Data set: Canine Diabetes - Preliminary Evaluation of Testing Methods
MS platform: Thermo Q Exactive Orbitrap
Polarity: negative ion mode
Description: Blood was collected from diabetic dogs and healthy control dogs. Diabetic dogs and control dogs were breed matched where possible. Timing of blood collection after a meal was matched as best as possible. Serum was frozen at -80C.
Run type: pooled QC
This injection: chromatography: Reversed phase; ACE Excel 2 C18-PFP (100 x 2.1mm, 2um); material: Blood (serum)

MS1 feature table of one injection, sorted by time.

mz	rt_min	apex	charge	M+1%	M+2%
184.0977	7.85	1.4e5	1	9	-
241.1193	7.85	5.1e5	1	13	3
249.0355	7.85	2.9e5	1	10	-
227.0535	7.85	1.6e5	1	10	-
311.0061	7.85	1.5e5	1	11	-
195.0429	7.85	1.3e5	-	-	-
258.9910	7.85	1.2e5	-	-	-
243.0185	7.86	5.1e5	1	8	10
341.1225	7.86	1.2e5	1	19	-
97.0656	7.86	1.1e5	-	-	-
158.0823	7.88	6.6e5	-	-	-
189.1132	7.89	2.5e5	1	11	-
183.0662	7.89	1.5e5	-	-	-
337.1745	7.89	1.9e5	1	15	-
152.9785	7.90	2.1e5	-	-	-
230.9557	7.90	1.1e5	-	-	-
297.0954	7.90	8.0e5	1	16	2
265.0847	7.90	5.8e5	1	13	33
359.0660	7.90	2.0e5	1	15	-
92.0066	7.90	2.0e5	-	-	-
287.0663	7.90	1.2e5	1	13	36
190.0509	7.92	3.3e5	1	10	-
137.0244	7.92	2.7e5	-	-	-
243.1713	7.93	3.2e5	1	15	-
170.8709	7.93	1.4e5	-	-	-
297.9800	7.93	1.0e5	-	-	-
308.0088	7.93	6.7e5	1	15	-
236.0095	7.93	5.9e5	1	11	30
379.0910	7.93	5.3e5	1	16	-
314.0258	7.93	2.6e5	1	14	-
215.0921	7.93	1.5e5	-	-	-
172.8677	7.93	1.0e5	-	-	-
276.0274	7.93	9.8e4	-	-	-
357.1090	7.94	5.8e5	1	25	-
214.0277	7.94	4.1e5	1	10	36
303.9234	7.94	2.1e5	-	-	-
92.0066	7.94	2.0e5	-	-	-
375.9960	7.94	1.6e5	1	14	-
158.8466	7.94	1.5e5	-	-	-
290.0282	7.94	1.2e5	-	-	-
170.8331	7.94	1.0e5	-	-	-
305.9206	7.94	1.2e5	-	-	-
261.0074	7.94	5.5e5	1	14	-
189.1133	7.94	1.8e5	1	11	-
397.1711	7.94	1.2e5	-	-	-
127.0765	7.94	1.0e5	-	-	-
181.0505	7.95	3.4e5	1	10	-
464.1440	7.95	1.8e5	1	25	-
119.0502	7.95	1.4e5	-	-	-
145.0616	7.95	3.2e5	1	6	-
393.0616	7.95	2.5e5	1	19	-
321.0621	7.95	1.9e5	1	16	34
299.0802	7.95	1.8e5	1	18	34
353.0990	7.95	2.1e5	1	18	-
527.2145	7.95	2.0e5	1	30	-
399.0785	7.96	1.3e5	1	18	-
239.0899	7.97	3.2e5	1	10	-
169.9919	7.97	1.7e5	-	-	-
92.0250	7.97	1.3e5	-	-	-
291.1349	7.97	5.4e5	1	17	-
142.0661	7.97	3.4e5	-	-	-
230.9967	7.97	3.1e5	1	10	-
92.0067	7.97	2.2e5	-	-	-
157.0506	7.98	1.3e5	-	-	-
83.0497	7.98	3.4e5	1	6	-
333.0503	7.98	2.9e5	1	13	-
339.0674	7.98	1.7e5	1	11	-
239.0692	7.98	1.7e5	1	11	31
167.0713	7.98	1.6e5	-	-	-
145.0510	7.98	1.2e5	-	-	-
183.0663	7.98	1.2e5	-	-	-
228.9810	7.99	5.3e5	1	10	5
199.0588	7.99	4.6e5	1	6	-
143.0713	7.99	1.2e5	-	-	-
129.0195	7.99	4.3e5	1	6	-
233.1029	7.99	3.2e5	1	12	-
189.0301	7.99	1.1e5	-	-	-
229.1080	8.00	4.8e5	1	12	-
201.0769	8.01	2.9e5	1	8	-
227.0020	8.02	3.2e5	1	11	5
241.1081	8.02	1.3e5	1	14	-
218.9968	8.02	1.3e5	-	-	-
157.0870	8.02	2.5e5	1	7	-
275.0231	8.03	1.8e5	1	12	-
189.1132	8.04	6.7e5	1	10	-
121.0296	8.05	5.0e5	1	5	-
233.0064	8.05	1.1e5	1	15	-
241.1193	8.06	5.5e5	1	11	-
329.1218	8.06	1.4e5	1	14	-
145.0870	8.07	2.1e5	1	8	-
239.9973	8.07	9.6e4	-	-	-
248.9603	8.07	1.5e5	-	-	-
141.0558	8.08	2.2e5	1	6	-
333.0502	8.08	1.4e5	1	12	-
92.0250	8.08	1.3e5	-	-	-
271.0798	8.08	6.5e5	1	12	-
83.0497	8.08	1.6e5	-	-	-
239.0692	8.08	1.2e5	-	-	-
243.1712	8.09	3.6e5	1	15	-
217.1080	8.09	3.6e5	1	13	-
199.0588	8.09	1.6e5	-	-	-
226.0696	8.09	1.7e5	-	-	-
383.0271	8.09	1.1e5	1	15	-
331.0125	8.09	1.0e5	1	14	-
315.0398	8.10	5.9e5	1	12	-
231.0872	8.10	5.5e5	1	11	-
141.0922	8.10	3.3e5	1	8	-
321.0566	8.10	1.6e5	1	13	-
230.9968	8.10	1.1e5	-	-	-
221.0585	8.10	3.7e5	1	9	30
401.1716	8.10	1.6e5	1	25	-
431.1722	8.11	2.3e5	1	25	-
286.0888	8.11	1.9e5	1	22	-
251.0597	8.11	1.7e5	1	15	55
434.1913	8.11	1.1e5	1	32	-
201.0769	8.11	2.3e5	1	11	-
345.0402	8.11	2.1e5	1	17	-
261.0073	8.11	1.9e5	1	12	-
171.0664	8.11	1.7e5	1	8	-
351.0571	8.11	1.7e5	1	12	-
261.0878	8.11	1.5e5	1	27	-
127.0765	8.11	1.3e5	-	-	-
180.0667	8.11	1.4e5	1	10	-
233.0127	8.12	3.3e5	1	10	6
157.0870	8.12	2.6e5	-	-	-
315.1062	8.12	9.6e4	1	18	-
251.0535	8.12	1.6e5	1	15	-
243.1349	8.13	2.0e5	1	13	-
129.9758	8.13	1.1e5	-	-	-
153.0194	8.13	5.0e5	1	7	-
245.0124	8.13	2.5e5	1	11	5
213.0185	8.14	4.4e5	1	8	30
215.0922	8.14	1.4e5	1	11	-
230.1397	8.15	5.1e5	1	11	-
201.1132	8.15	3.0e5	1	11	-
243.1236	8.16	1.3e5	1	13	-
215.0020	8.16	3.6e5	1	9	5
189.1132	8.16	3.0e5	1	11	-
304.9139	8.17	1.3e5	-	-	-
92.0250	8.17	1.3e5	-	-	-
430.9840	8.18	1.0e5	1	11	-
432.9810	8.18	1.2e5	1	20	54
310.9309	8.18	1.1e5	-	-	-
230.9967	8.19	3.7e5	1	10	8
185.0278	8.19	1.1e5	1	9	-
345.1554	8.20	1.4e5	1	19	-
259.1186	8.20	1.2e5	1	14	-
92.0250	8.20	1.2e5	-	-	-
251.0536	8.22	2.9e5	1	13	3
258.9916	8.22	2.2e5	1	11	-
79.9565	8.22	1.8e5	-	-	-
313.0241	8.22	1.1e5	1	13	-
240.0852	8.23	1.9e5	1	11	-
254.1008	8.23	1.2e5	-	-	-
232.1168	8.24	2.7e5	1	15	-
175.0974	8.24	2.4e5	1	6	-
210.9944	8.24	1.2e5	-	-	-
140.0717	8.24	1.5e5	-	-	-
446.9938	8.25	5.7e5	1	20	12
341.9599	8.25	4.4e5	1	12	-
79.9566	8.25	3.9e5	-	-	-
347.9769	8.25	3.7e5	-	-	-
273.0074	8.25	3.4e5	1	11	5
261.1239	8.25	2.0e5	1	19	-
425.0118	8.25	9.9e4	1	20	8
269.9609	8.25	4.0e5	1	9	35
164.8362	8.25	3.2e5	-	-	-
145.0870	8.25	2.4e5	1	8	-
296.9797	8.25	1.8e5	1	11	-
132.0448	8.25	1.2e5	-	-	-
241.1083	8.25	1.5e5	-	-	-
409.9475	8.25	1.1e5	-	-	-
158.0823	8.26	5.6e5	1	8	-
92.0250	8.26	1.2e5	-	-	-
192.0666	8.27	9.6e4	-	-	-
242.9965	8.29	1.4e5	1	10	-
178.9490	8.29	1.1e5	-	-	-
99.0084	8.29	6.4e5	1	5	-
271.0799	8.29	5.1e5	1	11	-
243.1236	8.29	2.2e5	1	14	-
333.0504	8.29	1.3e5	1	14	-
182.0821	8.29	1.2e5	-	-	-
92.0250	8.30	1.4e5	-	-	-
184.0978	8.30	1.9e5	1	10	-
180.9732	8.31	4.4e5	1	4	-
242.9433	8.32	5.2e5	-	-	-
189.1132	8.32	1.3e5	1	12	-
263.0231	8.32	1.2e5	1	10	-
151.0401	8.32	1.4e5	-	-	-
107.0501	8.32	1.0e5	-	-	-
247.1186	8.33	4.3e5	1	12	-
202.1085	8.34	3.2e5	1	9	-
245.0123	8.35	1.3e5	1	13	-
164.9272	8.36	5.7e5	-	-	-
213.9638	8.36	1.4e5	1	10	-
166.9243	8.36	1.9e5	-	-	-
290.0605	8.36	1.4e5	1	14	-
194.0456	8.37	1.2e5	1	12	-
171.0664	8.37	5.9e5	1	9	-
127.0765	8.37	1.6e5	1	8	-
